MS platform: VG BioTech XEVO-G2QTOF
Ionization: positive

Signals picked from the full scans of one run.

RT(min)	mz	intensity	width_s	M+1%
7.30	156.990	1.8e2	4	-
7.30	99.513	1.5e2	5	-
7.30	182.959	1.4e2	7	-
7.32	89.507	2.1e2	2	-
7.32	149.928	1.3e2	2	-
7.32	204.138	1.2e2	5	-
7.33	130.010	1.5e2	3	-
7.33	112.517	1.3e2	5	-
7.33	171.149	1.6e2	4	-
7.33	223.991	1.4e2	3	-
7.33	171.145	1.9e2	4	-
7.34	111.524	1.3e2	3	-
7.34	102.034	1.3e2	8	-
7.34	199.988	1.2e2	5	-
7.34	165.982	1.4e2	1	-
7.35	188.958	2.3e2	6	-
7.35	182.987	1.3e2	5	-
7.35	186.980	2.0e2	4	-
7.35	186.959	1.9e2	4	-
7.35	140.995	1.2e2	1	-
7.35	130.964	2.5e2	5	-
7.35	182.984	1.8e2	3	-
7.36	143.039	1.6e2	4	-
7.36	135.116	1.5e2	1	-
7.36	154.985	1.4e2	1	-
7.36	149.985	1.2e2	2	-
7.36	141.984	2.4e2	2	-
7.37	163.039	2.0e2	1	-
7.37	128.950	1.6e2	4	-
7.37	190.959	1.5e2	7	-
7.37	199.169	1.9e2	1	-
7.37	158.008	1.4e2	2	-
7.37	231.250	1.2e2	2	-
7.38	171.150	1.7e2	3	-
7.38	153.126	2.6e2	10	-
7.38	181.159	1.3e2	1	-
7.38	131.531	1.2e2	1	-
7.39	223.993	1.4e2	3	-
7.39	223.988	1.7e2	2	-
7.39	147.933	2.0e2	3	-
